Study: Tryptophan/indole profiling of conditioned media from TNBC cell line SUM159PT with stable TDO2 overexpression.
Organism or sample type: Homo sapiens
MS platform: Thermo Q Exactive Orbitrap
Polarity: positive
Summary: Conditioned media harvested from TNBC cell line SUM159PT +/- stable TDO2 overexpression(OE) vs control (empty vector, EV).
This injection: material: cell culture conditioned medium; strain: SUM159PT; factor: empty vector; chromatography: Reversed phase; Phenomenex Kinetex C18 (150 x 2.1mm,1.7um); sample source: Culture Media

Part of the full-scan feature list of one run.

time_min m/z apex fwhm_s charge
0.55 90.526 7.3e7 2 1
0.55 143.039 2.4e7 3 1
0.55 70.013 1.5e7 2 -
0.55 120.023 1.2e7 3 1
0.55 94.545 7.2e6 3 -
0.55 83.060 6.8e6 5 -
0.55 82.014 5.9e6 2 1
0.55 176.013 3.4e6 3 1
0.55 199.029 3.1e6 3 1
0.55 122.547 2.2e6 3 -
0.55 91.542 1.3e6 2 -
0.55 110.522 1.1e6 2 -
0.55 94.544 9.3e5 2 -
0.55 190.979 7.4e5 3 -
0.55 170.096 7.4e5 4 -
0.55 185.023 7.2e5 2 -
0.55 152.995 7.1e5 3 -
0.55 172.956 6.8e5 2 -
0.55 111.541 6.6e5 3 -
0.56 94.045 7.2e7 1 1
0.56 82.537 7.1e7 2 1
0.56 102.034 6.7e7 2 1
0.56 151.035 5.0e7 2 1
0.56 81.520 4.1e7 2 -
0.56 113.964 1.9e7 3 1
0.56 98.512 1.8e7 3 -
0.56 110.020 1.6e7 3 -
0.56 79.018 1.1e7 3 -
0.56 95.044 1.0e7 3 -
0.56 100.024 1.0e7 2 1
0.56 83.536 9.7e6 2 -
0.56 141.959 9.2e6 3 1
0.56 83.037 8.6e6 2 -
0.56 89.507 8.3e6 2 -
0.56 99.531 7.5e6 3 -
0.56 139.018 6.6e6 2 1
0.56 102.535 5.6e6 3 -
0.56 124.041 5.0e6 2 1
0.56 91.027 4.7e6 2 -
0.56 164.067 4.6e6 2 1
0.56 215.993 4.1e6 2 1
0.56 84.960 3.4e6 2 -
0.56 94.547 3.1e6 3 -
0.56 131.974 3.0e6 3 -
0.56 74.531 2.5e6 2 -
0.56 82.022 2.5e6 2 -
0.56 208.039 2.1e6 2 -
0.56 74.032 2.1e6 2 -
0.56 192.061 2.0e6 2 1
0.56 71.029 1.8e6 3 -
0.56 88.023 1.8e6 3 -
0.56 118.035 1.2e6 2 1
0.56 101.025 1.2e6 2 1
0.56 74.033 1.0e6 1 -
0.56 99.014 1.0e6 3 -
0.56 95.545 1.0e6 2 -
0.56 97.514 9.6e5 3 1
0.56 111.968 8.9e5 3 -
0.56 150.014 8.3e5 2 -
0.56 180.990 8.1e5 3 -
0.56 149.953 6.4e5 2 -
0.56 91.024 6.0e5 3 -
0.56 123.040 4.4e7 2 1
0.56 125.986 3.5e7 2 1
0.56 167.013 3.4e7 2 1
0.56 128.019 1.6e7 2 1
0.56 182.985 1.5e7 3 1
0.56 154.990 1.3e7 3 1
0.56 143.997 1.1e7 2 1
0.56 110.009 9.7e6 2 1
0.56 97.991 9.6e6 3 1
0.56 131.118 6.7e6 4 1
0.56 152.036 5.7e6 2 1
0.56 141.051 3.4e6 2 1
0.56 159.969 2.8e6 3 -
0.56 231.970 2.2e6 2 -
0.56 265.015 2.1e6 2 1
0.56 102.970 1.9e6 2 -
0.56 129.020 1.8e6 2 1
0.56 247.943 1.6e6 2 -
0.56 116.002 1.4e6 3 -
0.56 169.046 1.1e6 2 1
0.56 111.009 1.1e6 2 -
0.56 109.022 1.1e6 3 1
0.56 255.938 1.0e6 2 1
0.56 243.988 9.7e5 2 1
0.56 312.942 9.3e5 2 -
0.56 296.964 8.9e5 2 1
0.56 102.532 8.4e5 3 -
0.56 146.030 8.2e5 2 -
0.56 84.037 7.9e5 2 -
0.56 259.965 7.1e5 2 -
0.56 223.988 7.0e5 2 -
0.56 171.005 6.4e5 2 -
0.56 137.987 6.2e5 3 -
0.57 94.045 7.1e7 1 1
0.57 102.034 6.3e7 1 1
0.57 90.526 6.2e7 1 -
0.57 70.013 1.2e7 1 -
0.57 147.113 8.8e6 3 1
0.57 83.038 7.1e6 2 -
0.57 111.039 6.2e6 4 -
0.57 133.097 4.6e6 2 -
0.57 130.086 3.9e6 2 1
0.57 239.966 2.9e6 2 1
0.57 116.070 2.2e6 2 -
0.57 271.916 2.1e6 2 -
0.57 280.993 1.9e6 2 1
0.57 241.999 1.4e6 2 1
0.57 255.944 1.4e6 2 -
0.57 257.976 1.2e6 2 1
0.57 120.981 1.0e6 2 -
0.58 156.077 3.8e6 5 1
0.58 196.961 1.8e6 2 -
0.58 185.115 1.3e6 5 -
0.58 224.956 9.0e5 2 -
0.58 152.947 8.3e5 2 -
0.58 236.906 7.8e5 2 -
0.58 193.973 7.3e5 2 -
0.59 288.921 4.2e6 2 1
0.59 220.934 3.5e6 2 1
0.59 272.944 3.5e6 2 1
0.59 204.957 2.1e6 2 1
0.59 340.931 1.8e6 2 1
0.59 424.896 1.8e6 2 -
0.59 408.918 1.7e6 2 1
0.59 356.909 1.7e6 2 -
0.59 304.894 1.4e6 2 -
0.59 476.906 1.1e6 2 1
0.59 492.883 1.1e6 2 -
0.59 560.870 1.0e6 2 -
0.59 628.858 8.2e5 2 -
0.59 612.881 7.4e5 2 -
0.59 440.868 7.2e5 2 -
0.59 696.845 6.4e5 2 -
0.59 372.881 6.2e5 2 -
0.59 544.893 8.7e5 2 1
0.60 191.076 1.9e6 3 -
0.60 177.061 1.5e6 3 -
0.60 736.856 1.1e6 2 -
0.60 90.976 6.5e7 3 1
0.60 362.926 2.1e7 2 1
0.60 430.913 1.8e7 2 1
0.60 498.900 1.1e7 2 1
0.60 294.938 1.1e7 2 1
0.60 566.887 8.3e6 2 1
0.60 634.875 6.6e6 2 1
0.60 702.862 5.9e6 2 1
0.60 770.850 4.3e6 2 1
0.60 838.837 3.3e6 2 1
0.60 378.899 1.9e6 2 -
0.60 906.824 1.6e6 2 1
0.60 446.887 1.6e6 2 -
0.60 668.869 1.2e6 2 -
0.60 310.912 1.2e6 2 -
0.60 514.874 1.0e6 2 -
0.60 600.881 8.2e5 2 -
0.60 423.044 8.1e5 2 -
0.60 559.019 8.0e5 2 -
0.60 327.051 7.9e5 3 -
0.60 491.032 7.9e5 2 -
0.60 313.035 6.2e5 3 -
0.60 974.812 6.1e5 2 -
0.60 189.160 6.0e5 3 -
0.60 718.836 5.9e5 2 -
0.60 804.843 5.9e5 2 -
0.61 226.951 1.1e8 2 1
0.61 158.964 2.9e7 2 -
0.61 242.925 6.9e6 2 1
0.61 355.057 1.8e6 3 -
0.61 287.070 1.4e6 2 -
0.61 200.040 1.3e6 4 -
0.61 106.950 1.1e6 3 -
0.61 174.938 9.7e5 2 -
0.61 582.861 7.8e5 2 -
0.61 758.980 6.9e5 1 -
0.61 487.031 2.8e6 2 1
0.61 555.019 1.9e6 2 1
0.61 623.006 1.6e6 2 -
0.61 690.993 9.9e5 2 1
0.61 169.095 9.3e5 4 -
0.61 232.917 8.1e5 2 -
0.61 300.904 7.0e5 2 -
0.61 255.977 5.9e5 2 -
0.62 104.107 1.4e7 1 -
0.62 351.057 1.1e7 2 1
0.62 219.083 9.0e6 3 1
0.62 419.044 5.6e6 2 1
0.62 352.897 4.6e6 2 -
0.62 420.884 3.7e6 1 -
0.62 488.871 2.4e6 1 -
0.62 556.859 1.6e6 1 -
0.62 354.894 1.4e6 2 -
0.62 134.019 1.1e6 2 -
0.62 178.059 1.1e6 4 -
0.62 422.881 9.6e5 1 -
0.62 490.868 8.2e5 1 -
0.62 612.977 8.1e5 1 -
0.62 269.993 6.1e5 2 -
0.62 261.087 1.2e8 2 1
0.62 283.069 4.5e7 3 1
0.62 216.922 2.4e7 2 1
0.62 299.043 4.1e6 2 1
0.62 409.015 2.3e6 2 -
0.62 284.909 2.3e6 2 -
0.62 410.855 2.2e6 1 -
0.62 148.935 2.2e6 2 -
0.62 342.868 2.0e6 2 -
0.62 232.896 1.8e6 1 -
0.62 191.040 1.8e6 4 1
0.62 543.149 1.5e6 2 1
0.62 477.002 1.4e6 1 -
0.62 412.852 1.3e6 1 -
0.62 344.865 1.3e6 1 -
0.62 478.843 1.2e6 1 -
0.62 302.114 1.2e6 2 1
0.62 179.090 1.1e6 3 -
0.62 457.181 9.8e5 2 -
0.62 411.012 9.7e5 2 -
0.62 544.990 9.7e5 1 -
0.62 225.034 9.4e5 2 -
0.62 611.137 8.1e5 1 -
0.62 480.839 8.1e5 1 -
0.62 468.814 7.6e5 1 -
0.62 234.893 7.3e5 1 -
0.62 286.906 6.1e5 2 -
0.63 104.107 5.1e7 1 -
0.63 197.101 1.4e7 3 1
0.63 280.092 2.1e6 2 -
0.63 274.881 1.6e6 1 -
0.63 400.827 1.2e6 1 -
0.63 276.878 1.1e6 1 -
0.63 402.823 9.7e5 1 -
0.63 334.836 9.2e5 1 -
0.63 466.974 8.5e5 1 -
0.63 470.811 6.8e5 1 -
0.63 80.948 2.2e7 2 -
0.63 206.894 4.6e6 2 -
0.63 140.068 3.6e6 2 -
0.63 164.930 3.5e6 7 -
0.63 205.068 2.9e6 4 1
0.63 208.891 2.8e6 2 -
0.63 264.852 2.0e6 1 -
0.63 266.849 1.8e6 1 -
0.63 324.807 1.0e6 2 -
0.63 332.839 1.0e6 1 -
0.63 382.766 7.9e5 1 -
0.63 322.811 7.5e5 1 -
0.64 239.105 9.8e7 3 1
0.64 175.119 6.1e7 5 1
0.64 203.052 1.6e7 4 1
0.64 82.945 8.2e6 3 -
0.64 341.028 5.3e6 2 1
0.64 277.061 5.2e6 3 1
0.64 365.105 4.5e6 5 1
0.64 477.204 3.8e6 2 1
0.64 398.986 3.0e6 2 1
0.64 499.186 3.0e6 2 1
0.64 96.922 1.6e6 3 -
0.64 456.944 1.6e6 2 -
0.64 521.167 1.5e6 2 1
0.64 458.942 1.5e6 2 -
0.64 413.217 1.2e6 2 1
0.64 574.859 9.2e5 2 -
0.64 176.116 8.3e5 5 -
0.64 222.888 7.6e5 4 -
0.64 514.903 7.4e5 1 -
0.64 383.115 7.3e5 3 -
0.64 516.900 7.2e5 2 -
0.64 65.061 7.1e5 2 -
0.65 104.107 9.4e7 1 1
0.65 80.948 2.2e7 2 -
0.65 90.055 8.9e6 2 1
0.65 147.076 5.5e6 2 1
0.65 256.820 4.6e6 2 -
0.65 130.050 4.1e6 3 1
0.65 138.906 4.1e6 2 -
0.65 254.823 3.5e6 2 -
0.65 196.865 2.6e6 2 -
0.65 140.903 2.6e6 2 -
0.65 198.862 2.4e6 2 -
0.65 377.004 2.4e6 2 1
0.65 258.817 2.3e6 2 -
0.65 169.058 1.8e6 4 -
0.65 314.779 1.8e6 2 -
0.65 120.065 1.5e6 3 -
0.65 316.776 1.4e6 1 -
0.65 372.737 1.3e6 2 -
0.65 312.781 1.2e6 2 -
0.65 374.734 1.0e6 2 -
0.65 430.696 9.3e5 1 -
0.65 436.960 8.9e5 2 -
0.65 200.859 8.1e5 2 -
0.65 432.693 7.8e5 2 -
0.65 552.877 7.8e5 1 -
0.65 434.963 7.4e5 2 -
0.65 370.740 6.5e5 2 -
0.65 134.045 6.5e5 3 -
0.65 403.028 6.3e5 4 -
0.65 105.110 5.1e6 3 1
0.66 83.060 5.9e6 2 -
0.66 318.969 8.0e5 3 -
0.66 98.984 9.3e6 1 -
0.66 423.063 6.2e5 3 1
0.67 148.060 3.6e6 4 1
0.67 148.114 1.5e6 2 1
0.67 162.112 1.0e6 3 1
0.67 192.024 1.0e6 4 1
0.67 261.011 7.5e5 3 -
0.67 118.086 8.9e6 6 -
0.67 83.060 6.7e6 2 -
0.67 142.948 3.2e6 7 -
0.67 114.066 2.3e6 4 1
0.67 323.011 8.9e5 3 -
0.69 74.096 8.1e5 4 1
0.70 116.070 4.1e7 5 1
0.70 132.077 3.5e6 4 1
0.70 70.065 2.0e6 6 1
0.70 140.011 1.4e6 5 1
0.70 203.150 9.8e5 3 1
0.70 117.074 2.3e6 5 1
0.70 146.117 1.2e6 2 1
0.71 83.060 7.3e6 3 -
0.71 317.055 1.1e6 4 1
0.72 84.081 1.0e6 48 1
0.72 354.169 6.3e5 5 1
0.73 76.039 1.4e6 10 -
0.73 144.102 7.2e5 2 1
0.82 83.060 5.1e6 6 -
0.82 139.982 8.4e5 4 -
0.82 99.531 6.9e5 7 -
0.82 192.032 6.6e6 3 1
0.82 146.027 2.2e6 3 1
0.83 72.081 2.1e6 4 -
0.83 102.034 1.3e6 6 -
0.83 154.990 9.1e5 6 1
0.84 98.512 1.5e6 8 -
0.84 110.020 1.2e6 8 -
0.84 139.982 8.8e5 4 1
0.86 229.118 4.7e6 2 1
0.87 72.081 3.1e6 3 -
0.87 150.077 8.6e5 2 -
0.88 118.086 2.6e7 4 1
0.88 160.133 7.9e5 1 -
0.88 167.093 6.4e5 1 -
0.89 192.032 5.1e6 2 -
0.89 146.027 1.8e6 2 -
0.89 118.086 1.1e8 1 1
0.89 119.089 6.3e6 1 1
0.89 136.062 4.7e6 1 -
0.89 146.117 1.4e6 1 -
0.90 72.081 1.2e7 2 1
0.90 133.061 2.0e6 2 -
0.90 173.092 1.1e6 2 -
0.91 192.159 3.7e7 2 1
0.91 137.046 2.1e7 1 1
0.91 169.035 1.1e7 1 1
0.91 84.044 5.5e6 1 1
0.91 133.032 4.0e6 1 -
0.91 308.090 3.9e6 1 1
0.91 231.097 2.6e6 1 1
0.91 189.123 2.2e6 2 1
0.91 158.117 1.5e6 2 1
0.91 307.082 1.3e6 1 2
0.91 246.144 1.2e6 2 -
0.91 115.050 1.2e6 2 -
0.91 283.041 1.2e6 1 -
0.91 148.097 1.1e6 1 -
0.91 174.149 1.0e6 1 -
0.91 280.138 1.0e6 1 -
0.91 129.018 7.6e5 1 -
0.91 245.076 7.5e5 1 -
0.91 219.133 6.7e5 2 -
0.91 121.040 6.5e5 1 -
0.91 286.139 6.4e5 2 -
0.91 205.028 6.3e5 3 -
0.91 130.050 1.8e8 2 1
0.91 102.128 8.0e7 1 1
0.91 150.058 1.4e7 1 1
0.91 153.040 1.0e7 1 1
0.91 148.042 6.1e6 1 1
0.91 204.123 5.7e6 1 1
0.91 83.060 4.8e6 3 -
0.91 215.016 3.5e6 2 1
0.91 239.224 3.1e6 1 -
0.91 210.060 2.9e6 1 1
0.91 176.055 2.7e6 1 1
0.91 76.039 1.5e6 14 -
0.91 241.221 1.1e6 1 -
0.91 104.053 9.6e5 1 -
0.91 175.108 9.0e5 1 -
0.91 217.118 8.7e5 1 -
0.91 166.072 8.7e5 1 -
0.91 134.045 8.1e5 1 -
0.91 315.018 8.1e5 1 1
0.91 256.130 8.1e5 1 -
0.91 171.076 8.0e5 2 -
0.91 170.081 8.0e5 1 -
0.91 247.128 7.8e5 1 -
0.91 198.037 7.7e5 2 -
